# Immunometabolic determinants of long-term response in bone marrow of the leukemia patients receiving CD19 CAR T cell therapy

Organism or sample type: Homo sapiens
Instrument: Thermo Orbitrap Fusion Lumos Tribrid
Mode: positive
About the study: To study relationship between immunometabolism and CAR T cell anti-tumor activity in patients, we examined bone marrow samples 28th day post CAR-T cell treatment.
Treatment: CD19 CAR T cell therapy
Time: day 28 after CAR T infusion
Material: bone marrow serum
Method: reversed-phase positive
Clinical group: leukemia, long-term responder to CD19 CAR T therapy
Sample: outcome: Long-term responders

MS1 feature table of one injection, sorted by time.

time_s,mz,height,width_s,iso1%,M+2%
89,397.0434,6.8e5,2,-,-
89,178.2901,6.0e5,4,-,-
89,294.9792,5.6e5,3,-,-
89,274.1875,5.4e5,2,-,-
90,393.0162,4.2e6,2,16,-
90,185.0306,2.8e6,3,-,-
90,104.0528,2.5e6,2,-,-
90,677.2371,1.9e6,2,-,-
90,166.0725,1.3e6,2,-,-
90,288.1895,1.2e6,2,-,-
90,128.9507,1.2e6,5,-,-
90,413.0221,1.1e6,2,-,-
90,142.0247,9.4e5,2,-,-
90,282.1198,9.2e5,2,-,-
90,375.0409,8.8e5,2,-,-
90,270.1789,8.1e5,2,-,-
90,357.9844,7.5e5,2,-,-
90,402.0105,7.0e5,2,-,-
91,148.0427,2.1e6,3,-,-
91,314.0233,1.4e6,2,-,-
91,158.1539,1.2e6,3,-,-
91,159.0277,9.1e5,2,-,-
91,135.0027,8.3e5,2,-,-
91,414.9979,8.3e5,2,-,-
91,242.9980,3.2e6,3,-,-
91,233.9823,2.2e6,2,-,-
91,142.9818,1.6e6,4,-,-
91,188.9874,1.5e6,4,-,-
91,313.0240,1.4e6,2,-,-
91,205.0287,1.4e6,2,-,-
91,270.9928,1.2e6,3,-,-
91,244.9939,1.1e6,3,-,-
91,215.0030,8.0e5,3,-,-
91,174.9915,7.7e5,3,-,-
91,168.9815,7.3e5,3,-,-
91,190.9832,6.2e5,3,-,-
91,337.0013,5.3e5,3,-,-
92,141.9586,3.3e6,10,3,-
92,113.9636,2.0e6,6,-,-
92,198.9716,6.4e5,4,-,-
92,184.9925,5.9e5,4,-,-
92,125.9862,1.2e6,11,-,-
93,121.0395,1.1e6,2,-,-
93,421.0396,6.5e5,3,-,-
93,262.1285,5.5e5,3,-,-
93,116.9661,3.5e6,10,-,-
93,137.9868,1.5e6,4,-,-
93,139.0502,1.0e6,3,-,-
93,340.0026,8.1e5,3,-,-
93,349.0182,7.6e5,3,-,-
95,132.0370,1.2e6,5,-,-
95,131.0307,1.2e6,3,-,-
95,241.0234,1.1e6,6,-,-
95,459.0101,9.3e5,6,-,-
95,402.0332,7.5e5,5,29,-
95,151.0539,7.0e5,6,-,-
95,446.0230,2.0e6,6,46,-
95,197.0594,1.3e6,6,-,-
95,415.0938,7.0e5,5,-,-
95,216.0328,6.2e5,5,-,-
95,143.0339,6.1e5,18,-,-
96,574.2940,3.4e6,3,23,-
96,295.9766,1.3e6,7,-,-
96,131.0310,9.7e5,3,-,-
96,445.2517,7.4e5,3,-,-
96,388.2303,7.2e5,3,-,-
96,218.0352,6.4e5,6,-,-
96,187.0019,6.0e5,6,-,-
96,187.0714,5.6e5,4,-,-
96,437.0282,3.0e6,5,20,9
96,220.0448,1.5e6,6,-,-
96,141.0151,1.1e6,5,-,-
96,417.0698,7.0e5,6,-,-
96,431.0585,6.0e5,6,-,-
96,147.5254,6.0e5,6,-,-
96,160.0319,5.8e5,5,-,-
96,276.9972,5.3e5,6,-,-
97,153.0407,4.1e6,2,6,-
97,229.1548,3.1e6,3,10,-
97,433.0032,1.8e6,5,17,-
97,210.0608,1.7e6,5,11,-
97,179.0489,1.4e6,6,-,-
97,523.7323,1.2e6,2,-,-
97,441.9979,1.1e6,5,45,-
97,123.0804,1.1e6,3,-,-
97,247.0076,1.0e6,8,-,-
97,129.0182,8.6e5,5,-,-
97,292.0055,8.4e5,6,-,-
97,433.5952,7.6e5,2,-,-
97,139.0026,6.4e5,5,-,-
97,300.0133,5.8e5,7,-,-
98,138.9860,1.9e6,10,-,-
98,202.1186,1.9e6,4,-,-
98,140.9820,1.5e6,7,-,-
98,194.1175,1.4e6,4,-,-
98,241.1548,6.7e5,10,15,-
99,323.1695,3.1e6,2,35,-
99,113.9636,1.9e6,4,-,-
99,148.0968,1.7e6,3,-,-
99,129.0522,1.2e6,2,-,-
99,121.0644,6.8e5,2,-,-
99,200.1281,5.5e5,3,-,-
99,204.1343,5.5e5,3,-,-
99,113.0345,2.1e6,3,-,-
99,137.0595,1.5e6,2,13,-
100,204.0631,2.8e6,2,-,-
100,121.0648,2.7e6,2,-,-
100,118.0651,1.7e6,2,-,-
100,363.1551,9.3e5,2,-,-
100,227.9984,8.2e5,3,-,-
100,183.0782,7.0e5,2,-,-
100,387.0551,6.5e5,2,-,-
100,267.0587,6.1e5,2,-,-
101,462.1758,3.7e6,2,25,-
101,141.9586,2.3e6,5,-,-
103,125.9862,1.2e6,9,-,-
103,217.9596,7.8e5,7,-,-
104,141.9586,2.4e6,4,4,-
104,190.9931,1.7e6,12,-,-
104,130.0079,8.7e5,21,-,-
104,139.9872,5.8e5,11,-,-
105,137.9869,2.5e6,13,-,-
105,138.9860,2.4e6,14,4,79
105,113.9637,2.3e6,15,-,-
105,162.9982,1.4e6,24,-,-
105,128.9507,1.0e6,6,-,-
106,118.0862,1.5e6,5,6,-
106,151.0965,7.6e5,44,-,-
106,149.0233,6.7e5,54,-,-
106,171.1128,3.8e6,3,9,-
108,202.9967,3.8e6,5,-,-
108,420.0742,2.2e6,3,17,-
108,316.0329,1.9e6,3,11,-
108,405.1096,1.5e6,3,13,-
108,305.0427,1.4e6,3,-,-
108,306.0422,1.2e6,3,-,-
108,244.0234,1.2e6,6,-,-
108,267.0802,1.1e6,3,18,19
108,218.0050,1.0e6,5,-,-
108,226.0129,1.0e6,5,-,-
108,299.0302,9.8e5,3,-,-
108,167.0229,9.4e5,4,-,-
108,329.0199,9.2e5,4,-,-
108,201.9905,8.5e5,4,-,-
108,429.0898,8.0e5,3,21,-
108,325.0486,7.7e5,3,-,-
108,202.0006,7.7e5,5,-,-
108,411.0794,7.3e5,3,-,-
108,222.9839,6.7e5,5,-,-
108,204.9929,6.6e5,5,-,-
108,287.0796,6.4e5,3,-,-
108,289.0753,6.4e5,3,-,-
108,491.0172,6.3e5,3,34,32
108,321.0537,6.1e5,3,-,-
108,306.0319,5.8e5,3,-,-
108,467.0366,5.7e5,3,-,-
108,126.0914,5.7e5,28,-,-
108,140.9884,5.6e5,5,-,-
109,202.0325,1.9e6,6,-,-
109,221.0076,5.5e5,5,-,-
110,282.9537,5.6e5,6,-,-
110,128.9507,9.8e5,4,-,-
111,140.9820,1.7e6,3,-,-
112,130.0080,9.3e5,12,-,-
112,130.9664,8.1e5,18,-,-
113,133.1051,3.3e6,3,6,-
115,141.9586,3.0e6,9,-,-
115,140.9820,2.1e6,7,-,-
116,145.0495,7.0e5,5,9,-
117,130.9664,6.9e5,2,-,-
118,139.9872,5.8e5,5,10,-
118,138.9861,2.3e6,5,6,2
118,125.9862,1.4e6,16,-,-
119,167.9770,3.2e6,36,-,-
119,113.9637,2.2e6,32,-,-
119,128.9508,1.1e6,13,-,-
120,126.1365,2.1e6,10,-,-
122,143.0338,5.5e5,15,-,-
123,138.9860,2.2e6,8,-,-
123,140.9820,2.0e6,10,-,-
123,145.0495,7.1e5,3,-,-
123,139.9871,5.5e5,6,-,-
123,149.0233,6.9e5,6,-,-
125,154.0838,6.0e5,5,-,-
126,130.0081,7.4e5,3,-,-
127,141.9586,3.2e6,12,-,-
128,167.1630,3.9e6,6,8,-
130,140.9819,2.2e6,2,-,-
130,126.1364,2.0e6,116,-,-
130,130.0079,9.4e5,10,-,-
130,145.0495,7.3e5,12,-,-
130,139.9872,6.2e5,19,10,-
132,125.9862,1.4e6,5,-,-
133,159.1128,5.6e5,6,-,-
134,218.1388,1.4e6,5,9,-
136,125.9862,1.4e6,6,-,-
136,160.0756,7.5e5,5,-,-
137,130.9664,7.9e5,6,-,-
137,149.0233,5.9e5,10,-,-
139,140.9820,2.2e6,10,-,-
139,130.0079,9.6e5,5,-,-
140,128.9507,1.3e6,50,-,-
141,125.9862,1.5e6,5,-,-
141,145.0495,7.0e5,6,-,-
142,141.9586,3.7e6,16,-,-
142,151.0965,7.2e5,6,-,-
144,145.0495,7.0e5,7,-,-
144,130.0079,9.5e5,3,-,-
145,182.9852,7.3e5,154,-,-
145,149.0233,6.4e5,5,-,-
146,141.9586,3.9e6,11,-,-
146,130.9664,8.6e5,22,-,-
146,154.0499,6.4e5,6,-,-
146,153.9978,6.2e5,72,-,-
146,200.9720,5.5e5,42,-,-
147,125.9862,1.5e6,9,-,-
147,128.0192,5.8e5,16,-,-
148,140.9820,2.2e6,9,-,-
150,224.1283,1.4e6,5,11,-
150,151.0965,6.8e5,10,9,-
152,113.9637,2.0e6,9,-,-
153,130.0079,8.6e5,5,-,-
155,125.9862,1.5e6,5,5,-
156,145.0495,7.4e5,10,-,-
157,184.9925,1.1e6,5,-,-
160,149.0233,6.6e5,32,11,-
163,145.0495,7.6e5,15,-,-
163,137.9869,2.8e6,139,3,-
163,130.9664,8.3e5,9,-,-
164,130.0079,9.3e5,8,-,-
164,151.0965,7.8e5,22,-,-
164,200.9720,6.1e5,151,-,-
164,125.9862,1.5e6,12,-,-
172,140.9820,2.1e6,9,-,-
173,125.9862,1.5e6,15,-,-
173,128.0192,6.4e5,9,-,-
174,130.9664,8.1e5,9,-,-
175,130.0079,9.2e5,9,-,-
175,140.9820,2.2e6,3,9,-
179,128.0192,6.1e5,9,-,-
179,143.0338,5.3e5,25,-,-
182,141.9586,3.9e6,74,-,-
182,145.0495,7.6e5,26,-,-
183,140.9820,2.2e6,9,8,-
185,128.0192,5.4e5,3,-,-
186,128.9507,1.2e6,12,-,-
186,115.9700,5.8e5,62,-,-
186,130.0079,9.1e5,8,-,-
187,151.0965,7.2e5,10,-,-
188,130.0079,9.4e5,12,-,-
189,151.0964,6.7e5,2,-,-
190,128.9507,1.1e6,4,-,-
191,151.0964,6.8e5,3,-,-
191,153.1274,8.0e5,68,-,-
192,128.9507,9.8e5,2,-,-
192,374.0990,6.6e5,29,-,-
193,140.9820,2.2e6,7,-,-
194,125.9862,1.7e6,10,4,-
195,151.0965,7.6e5,6,8,-
196,139.9871,5.9e5,36,10,-
198,128.9507,1.1e6,7,-,-
198,128.0192,6.4e5,9,-,-
199,125.9862,1.6e6,4,-,-
200,130.0079,9.0e5,3,-,-
200,135.9454,6.0e5,52,-,-
201,140.9820,2.2e6,5,-,-
201,126.9505,5.8e5,64,-,-
203,128.9507,1.1e6,10,-,-
203,128.0192,6.6e5,3,-,-
205,149.0233,6.2e5,16,-,-
206,374.0989,6.3e5,12,-,-
206,145.0495,7.8e5,9,-,-
206,128.0192,6.4e5,4,-,-
208,125.9862,1.7e6,8,-,-
209,151.0965,8.3e5,19,-,-
210,138.9861,2.7e6,65,4,-
211,173.0785,7.0e5,23,-,-
211,125.9862,1.7e6,8,-,-
215,130.0079,8.9e5,3,-,-
215,145.0495,8.0e5,5,-,-
215,135.9453,6.8e5,6,-,-
217,140.9820,2.3e6,23,8,-
217,128.9507,1.2e6,10,-,-
217,130.9664,8.1e5,121,-,-
217,128.0192,7.2e5,5,15,-
217,418.1936,6.0e5,6,21,-
218,130.0079,9.0e5,5,-,-
218,115.9700,7.4e5,37,-,-
220,209.0921,3.7e6,6,11,2
220,192.0656,1.4e6,6,14,-
220,145.0495,7.0e5,3,-,-
220,136.0757,5.4e5,7,-,-
221,125.9862,1.8e6,7,-,-
221,151.0965,7.4e5,9,-,-
222,135.9453,6.7e5,3,-,-
223,130.0079,8.2e5,5,-,-
223,145.0495,7.7e5,3,-,-
224,135.9453,7.2e5,5,-,-
225,128.0192,6.4e5,8,-,-
228,145.0495,8.1e5,19,-,-
231,151.0965,7.7e5,5,9,-
232,367.1501,7.0e5,6,19,-
233,128.9507,9.6e5,20,-,-
233,114.9711,9.5e5,122,-,-
233,130.0079,7.9e5,5,-,-
233,115.9700,6.8e5,6,-,-
233,135.9453,8.5e5,6,-,-
234,125.9862,1.5e6,7,-,-
234,128.0192,6.4e5,3,-,-
235,140.9820,2.1e6,8,7,-
235,139.9871,5.2e5,13,12,29
237,138.9861,2.2e6,7,-,-
238,115.9700,6.8e5,6,-,-
239,140.9820,1.9e6,10,-,-
240,158.9767,5.4e5,107,-,-
242,135.9454,9.0e5,13,-,-
243,122.0874,6.7e5,3,-,-
243,115.9700,6.6e5,5,-,-
243,128.9507,1.0e6,8,-,-
243,126.9505,8.5e5,43,-,-
245,145.0495,7.9e5,3,-,-
246,163.9403,6.1e5,40,-,-
246,131.0491,6.1e5,3,-,-
248,115.9700,6.9e5,3,-,-
248,113.9637,1.6e6,5,-,-
248,135.9453,1.0e6,6,-,-
248,126.9505,9.6e5,9,-,-
249,153.1274,9.3e5,59,-,-
249,145.0495,9.2e5,12,-,-
249,117.9661,6.2e5,116,-,-
249,110.0087,5.9e5,201,-,-
249,140.9820,2.1e6,3,-,-
249,125.9862,1.7e6,8,-,-
249,126.1364,1.4e6,6,-,-
249,151.0965,7.3e5,26,-,-
249,299.0620,7.0e5,93,-,-
249,118.9427,5.4e5,12,-,-
250,137.9869,2.6e6,7,-,-
250,167.0948,2.1e6,8,-,-
250,166.0918,1.9e6,7,-,-
250,167.0933,1.9e6,3,-,-
250,120.0843,1.5e6,8,-,-
250,166.0903,1.4e6,3,-,-
250,120.0833,1.3e6,3,-,-
250,297.0827,1.0e6,97,-,-
250,118.0652,5.9e5,7,-,-
250,269.0995,5.8e5,375,-,-
250,127.0389,5.7e5,64,-,-
250,389.1119,5.5e5,106,-,-
251,141.9586,3.4e6,3,-,-
251,149.0233,7.7e5,40,-,-
251,159.9691,5.5e5,198,-,-
251,150.0631,2.2e6,7,8,-
251,188.0683,1.6e6,7,-,-
251,103.0542,1.1e6,7,-,-
251,168.0862,8.4e5,6,-,-
252,132.0525,3.0e6,5,9,-
252,131.0491,2.8e6,5,-,-
252,149.0597,2.1e6,7,-,-
252,189.0716,1.9e6,6,15,-
252,104.0575,1.3e6,5,-,-
252,107.0491,9.4e5,7,-,-
252,128.0192,7.7e5,19,-,-
252,119.0686,7.3e5,6,-,-
252,265.0380,6.1e5,6,-,-
252,126.0913,5.9e5,40,-,-
252,264.0346,5.8e5,7,-,-
252,373.0985,4.3e6,47,23,-
252,108.0525,9.9e5,7,-,-
252,130.0079,8.6e5,9,-,-
253,131.0493,2.0e6,3,-,-
253,178.2899,7.2e5,7,-,-
254,138.9860,1.9e6,2,-,-
254,120.0854,1.3e6,9,-,-
254,167.1014,6.2e5,8,-,-
254,166.0984,5.2e5,9,-,-
256,135.9453,1.1e6,5,-,-
259,140.9820,1.9e6,9,8,-
260,125.9862,1.7e6,18,-,-
260,126.1364,1.3e6,10,7,-
263,126.9505,1.0e6,13,-,-
264,141.9586,3.5e6,22,-,-
264,138.9860,2.4e6,18,-,-
264,140.9820,2.0e6,10,8,10
264,223.0638,1.7e6,88,-,-
264,114.9710,1.1e6,12,-,-
264,115.9700,9.3e5,20,-,-
264,145.0495,8.7e5,8,-,-
264,163.9403,8.1e5,45,-,-
264,117.9660,7.7e5,13,11,-
264,151.0965,7.6e5,9,-,-
264,128.0192,7.2e5,8,-,-
264,118.9426,6.7e5,15,-,-
264,153.1274,8.7e5,56,-,-
266,149.0233,7.2e5,5,-,-
269,151.0965,6.7e5,5,12,-
271,140.9820,1.9e6,4,-,-
272,145.0495,8.1e5,10,-,-
272,130.0079,7.8e5,3,-,-
272,140.9661,5.5e5,154,-,-
